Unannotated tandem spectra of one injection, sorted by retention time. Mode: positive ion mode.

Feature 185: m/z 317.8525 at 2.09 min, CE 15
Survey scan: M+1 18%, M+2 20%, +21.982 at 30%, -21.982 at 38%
HIGH (>30%) at m/z 138.915,270.846,200.843,256.819,211.874,128.870,142.079,184.849,232.828,174.887,184.890,118.083,169.925,234.901,244.983,166.070,252.881.
MID (10-30%) at m/z 172.866,175.861,195.863,219.876,241.887,230.838,262.958,232.885,250.911,262.867,173.887,237.827,258.824,280.867,184.884.

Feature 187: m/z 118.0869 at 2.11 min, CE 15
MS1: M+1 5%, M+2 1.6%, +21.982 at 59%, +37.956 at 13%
HIGH (>30%) at m/z 108.625,114.759,115.295,118.086.

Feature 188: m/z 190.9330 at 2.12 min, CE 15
HIGH (>30%) at m/z 132.906,107.049,132.901,135.044,150.916,143.895,150.911,136.177.
MID (10-30%) at m/z 168.056,135.993,152.925,107.053,111.870,134.888,114.151.

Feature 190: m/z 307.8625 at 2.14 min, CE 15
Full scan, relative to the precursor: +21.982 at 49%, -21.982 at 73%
HIGH (>30%) at m/z 209.872,227.886,209.877.
MID (10-30%) at m/z 210.875,250.904,268.911,228.898,196.884,250.897.
LOW (<10%) at m/z 202.861,227.878,210.885,162.939,140.917,256.262,268.905,132.906,263.908,211.869,231.825,206.919,120.883,189.980,202.920,286.791,149.000,157.901,200.839,253.753,289.955,132.901,171.857,243.869,274.812,304.125,168.924.

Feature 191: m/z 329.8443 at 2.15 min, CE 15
HIGH (>30%) at m/z 269.838,267.844,208.899,292.879,135.004,212.875,295.867,228.892,240.879,158.932,191.825,232.825,220.862,199.832,219.200,243.839,140.916,218.848,230.833,241.861,311.834,167.851,167.914,205.847,217.840,218.223,245.833,240.885,213.896,288.855,189.068,226.027,266.799,117.066,171.108,194.873.

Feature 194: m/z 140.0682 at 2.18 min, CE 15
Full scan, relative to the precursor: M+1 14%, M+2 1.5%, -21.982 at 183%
HIGH (>30%) at m/z 108.610,106.796,129.069,140.067.

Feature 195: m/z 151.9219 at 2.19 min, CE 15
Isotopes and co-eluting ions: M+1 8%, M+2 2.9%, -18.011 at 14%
HIGH (>30%) at m/z 118.921,136.526,119.030.

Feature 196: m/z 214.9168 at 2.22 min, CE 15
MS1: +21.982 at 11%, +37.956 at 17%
HIGH (>30%) at m/z 135.898,169.100,131.928,106.067,130.925,132.901,136.903,164.897,197.076,130.920,162.898,195.908,141.009.

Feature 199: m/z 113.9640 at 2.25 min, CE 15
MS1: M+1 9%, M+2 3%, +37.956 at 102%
HIGH (>30%) at m/z 106.495.

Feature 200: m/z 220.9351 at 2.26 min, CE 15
HIGH (>30%) at m/z 133.916,132.086,151.922,203.063,185.909,133.910,171.204,165.880,129.903,176.138,150.911,132.903,150.917,167.073,178.963,148.919,183.197.

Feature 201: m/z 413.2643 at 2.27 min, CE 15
HIGH (>30%) at m/z 413.266,349.788,314.847,260.768,176.967,266.839,301.137,308.770,353.765,185.208,284.817,339.833,357.795,283.792,280.814,245.786,256.261,280.971,262.868,263.790,322.856.
MID (10-30%) at m/z 164.932,265.799,141.954,334.814,242.854,248.833,375.916,206.873,226.817,258.819,306.850,325.853,277.852,249.837,250.838.

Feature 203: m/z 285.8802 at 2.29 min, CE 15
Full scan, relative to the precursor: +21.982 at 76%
HIGH (>30%) at m/z 209.872.
MID (10-30%) at m/z 192.871,150.915,250.899,228.882,157.896,227.882,227.899,168.070,211.871,126.875,172.862,195.869.
LOW (<10%) at m/z 132.907,192.889,202.895,207.882,253.961,210.877,112.881,130.873,193.892,218.080,229.878,204.905,186.876,226.904,202.913,208.230,254.921,123.876,212.868,156.866,207.822,210.870,227.926.

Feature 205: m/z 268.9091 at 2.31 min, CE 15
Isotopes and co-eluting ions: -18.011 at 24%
HIGH (>30%) at m/z 132.902,210.880,228.888,209.086,135.000,192.873,198.929,190.930,233.864,114.005,140.874,203.232,140.892,119.085.
MID (10-30%) at m/z 174.916,153.166,186.925,209.875,163.118,215.822,156.889,182.871,210.867,226.922,228.896,216.950,155.864,189.845,212.878,120.864,136.062,182.186,193.878,211.881.

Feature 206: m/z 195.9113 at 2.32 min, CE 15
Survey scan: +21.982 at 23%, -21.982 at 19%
HIGH (>30%) at m/z 120.954,114.950,158.962,152.065,118.919,122.951,136.902,145.027,138.963,134.983,116.933,133.141,149.905,150.913,152.146.

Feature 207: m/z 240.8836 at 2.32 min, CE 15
HIGH (>30%) at m/z 156.889,151.920,208.976,132.906,213.892,167.940,195.877,172.928,164.065,140.959,167.042,115.053,195.888,188.877,167.869,170.909,178.968,206.901,180.868.
MID (10-30%) at m/z 198.925,161.869,190.878,196.976,171.868,133.982,143.170.

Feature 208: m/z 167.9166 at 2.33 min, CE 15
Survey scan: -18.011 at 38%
HIGH (>30%) at m/z 122.954,104.969.

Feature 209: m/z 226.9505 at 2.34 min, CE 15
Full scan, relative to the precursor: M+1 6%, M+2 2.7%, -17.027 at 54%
HIGH (>30%) at m/z 149.906.
MID (10-30%) at m/z 128.044,172.092,112.901,136.990,193.860,164.987,168.918,132.905,133.905,150.905,192.977,169.088,159.889,185.929,193.973,210.991.
LOW (<10%) at m/z 208.940,134.917,150.917,178.913,141.913,167.920,174.900,140.920,151.065,156.864,162.906,194.960,132.901.

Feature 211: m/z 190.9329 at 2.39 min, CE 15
HIGH (>30%) at m/z 132.907,132.901,107.050,116.890,150.916,135.041,152.920,134.892.
MID (10-30%) at m/z 135.072,162.922,156.890,135.046,135.901,183.055,138.030,167.883.

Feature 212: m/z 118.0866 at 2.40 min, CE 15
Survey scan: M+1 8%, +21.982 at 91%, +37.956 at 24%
HIGH (>30%) at m/z 118.088.

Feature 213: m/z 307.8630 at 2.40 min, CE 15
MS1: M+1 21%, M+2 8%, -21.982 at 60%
HIGH (>30%) at m/z 209.875.
MID (10-30%) at m/z 250.898,227.884,232.827,192.875,210.874.
LOW (<10%) at m/z 207.878,258.890,228.890,210.883,252.835,116.868,170.922,189.869,165.080,194.819,190.878,171.859,249.081,211.873,132.970,156.076,159.900,129.998,251.904,258.899,250.828,195.890,233.825,235.885,213.877,192.865,162.939,163.017,245.914,133.178.

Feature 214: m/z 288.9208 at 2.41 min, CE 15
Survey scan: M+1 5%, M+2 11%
HIGH (>30%) at m/z 140.958,144.933,172.863,233.057,224.907,211.864,210.871,192.874,112.897,175.086,231.881,255.881,211.872,274.218,154.891,229.878,254.855,156.894,159.017,174.881,200.905,173.868,131.905,232.830,200.171,225.876,129.902,184.868,196.833,210.876,132.939,251.910,258.889,261.917,128.875,286.791.

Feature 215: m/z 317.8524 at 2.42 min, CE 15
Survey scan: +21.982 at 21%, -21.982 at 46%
HIGH (>30%) at m/z 261.879,194.891,164.988,234.839,232.829,184.886,128.870,302.128,257.033,228.852,298.049,233.839,233.845,248.843,290.838,175.873,207.831,157.897,216.832,252.845,172.872,183.876,278.160,190.877,262.811,132.906,156.892,198.880,231.820,270.861,232.867,167.868,292.917,239.869.
MID (10-30%) at m/z 192.866,217.818.

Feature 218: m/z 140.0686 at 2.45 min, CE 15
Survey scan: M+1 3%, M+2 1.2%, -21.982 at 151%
HIGH (>30%) at m/z 140.066.

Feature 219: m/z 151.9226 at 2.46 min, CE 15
HIGH (>30%) at m/z 116.931,137.096.

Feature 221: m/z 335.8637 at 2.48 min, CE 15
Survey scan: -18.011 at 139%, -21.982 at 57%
HIGH (>30%) at m/z 272.808,325.088,171.862,144.929,224.915,240.882,206.901,189.871,188.847,225.906,280.810,246.893,242.892,278.862,220.862,301.789,301.850,318.317,188.835,233.855,240.847,196.945,219.086,254.846,319.856,132.908,151.906,205.947,280.836,185.861,204.828,187.877,224.905,319.132,133.909,156.891.

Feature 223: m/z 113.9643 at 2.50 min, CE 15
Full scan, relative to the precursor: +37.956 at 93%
HIGH (>30%) at m/z 109.276.

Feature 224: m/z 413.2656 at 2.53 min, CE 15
HIGH (>30%) at m/z 413.264,326.761,265.805,183.942,264.800,356.961,283.822,312.359,313.780,192.867,312.858,324.866,351.794,249.813.
MID (10-30%) at m/z 196.805,204.877,203.940,249.834,353.826,397.790,402.779,196.824,260.806,355.794,224.034,284.931,351.834,352.816,357.830,222.865,266.845,324.055,330.811,162.936,187.835,188.855.

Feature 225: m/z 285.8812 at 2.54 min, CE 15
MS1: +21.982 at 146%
HIGH (>30%) at m/z 209.872.
MID (10-30%) at m/z 212.867,211.870,227.886,248.889,229.872,204.831.
LOW (<10%) at m/z 132.906,220.861,213.896,172.861,210.871,188.852,144.869,211.877,247.884,258.890,184.903,211.903,218.871,136.064,245.899,250.896,122.949,228.885,155.935,198.914,214.830,127.876,189.980,226.894,192.868,129.089,209.954,224.910,252.949.

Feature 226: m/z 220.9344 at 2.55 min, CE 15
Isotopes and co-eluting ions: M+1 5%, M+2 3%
HIGH (>30%) at m/z 133.912,182.004,151.922,149.908,132.901.
MID (10-30%) at m/z 154.883,105.071,149.929,167.914,133.906,134.941,134.923,151.927.

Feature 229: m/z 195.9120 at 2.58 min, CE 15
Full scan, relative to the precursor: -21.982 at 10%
HIGH (>30%) at m/z 153.813,183.896,184.078,132.903,140.886,120.955,136.930,140.960,176.968,134.942,138.963,168.924.
MID (10-30%) at m/z 133.911,139.109,130.910,108.053,134.906,151.920,153.828,132.908.

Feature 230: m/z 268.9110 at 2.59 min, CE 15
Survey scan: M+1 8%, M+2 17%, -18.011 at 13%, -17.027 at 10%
HIGH (>30%) at m/z 112.899,212.879,171.855,204.908,206.901,122.946,205.889,125.063,128.990,222.917,228.937,186.905,194.815.
MID (10-30%) at m/z 232.100,211.883,246.906,128.893,187.853,164.925,172.860,188.857,255.112,213.890,126.097,142.906,171.836,210.876,221.964,254.087,198.927,192.869,209.874,167.931,192.883,217.862,205.865.

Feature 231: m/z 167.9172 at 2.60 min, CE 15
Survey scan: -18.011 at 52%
HIGH (>30%) at m/z 138.967,121.981,126.049,134.942,120.953,138.986.

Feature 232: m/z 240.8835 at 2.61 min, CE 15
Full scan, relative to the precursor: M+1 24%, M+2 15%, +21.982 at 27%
HIGH (>30%) at m/z 156.887,201.095,150.913,173.865,135.906,138.968,101.955,156.870,135.872,178.910,184.859,155.860,133.911.
MID (10-30%) at m/z 134.901,172.862,190.869,217.936,122.948.

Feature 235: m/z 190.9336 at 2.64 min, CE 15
HIGH (>30%) at m/z 132.904,107.051,170.921,135.042,150.918.
MID (10-30%) at m/z 180.128,151.054,168.076,133.014,137.877,102.039,135.903,128.947,134.894,133.057,164.900,177.133.
LOW (<10%) at m/z 150.927,131.909.

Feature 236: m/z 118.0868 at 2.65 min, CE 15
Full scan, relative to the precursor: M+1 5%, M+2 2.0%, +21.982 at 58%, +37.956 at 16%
HIGH (>30%) at m/z 118.086.
MID (10-30%) at m/z 105.901.

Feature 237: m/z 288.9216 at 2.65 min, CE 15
HIGH (>30%) at m/z 151.908,158.866,212.869,229.878,233.860,173.871,189.871,231.904,209.871,269.188,158.939,211.868,267.768,156.889,270.060,172.858,172.933,114.877,211.875,206.894,171.859,255.889,260.905,198.927,265.895,206.868,211.903,124.967,155.158,193.868.
MID (10-30%) at m/z 172.871,211.880,111.872,113.908,209.829,213.881.

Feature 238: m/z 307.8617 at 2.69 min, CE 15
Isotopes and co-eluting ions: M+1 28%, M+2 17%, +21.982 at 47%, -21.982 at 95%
HIGH (>30%) at m/z 209.874,250.899,209.869,210.873,210.881.
MID (10-30%) at m/z 227.887,171.861,227.882,263.901,108.046,251.901,245.868,245.892,165.873.
LOW (<10%) at m/z 118.964,278.068,156.080,185.024,210.854,239.159,120.885,269.904,137.024,160.052,249.800,183.837,255.915,207.882,229.880,229.932,250.864,268.908,204.903,100.952,139.035,187.877.

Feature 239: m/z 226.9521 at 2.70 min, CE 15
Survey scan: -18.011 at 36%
HIGH (>30%) at m/z 132.905,167.915,149.908,132.902,156.891,150.915.
MID (10-30%) at m/z 168.924,167.874,178.894,130.915,193.867,146.918,151.925,154.946,174.907,130.121,167.926,135.927,192.977,190.962,134.901,190.931,210.985,191.934.
LOW (<10%) at m/z 151.903,185.926,140.914,148.908,119.066,209.041,210.095.

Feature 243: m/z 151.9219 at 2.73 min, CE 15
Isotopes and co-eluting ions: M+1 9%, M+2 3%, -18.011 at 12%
HIGH (>30%) at m/z 116.933,135.929,126.050,135.089.

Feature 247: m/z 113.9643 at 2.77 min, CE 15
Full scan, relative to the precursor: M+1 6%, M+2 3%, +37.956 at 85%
HIGH (>30%) at m/z 103.498,111.351.

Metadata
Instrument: Waters SYNAPT G2-S
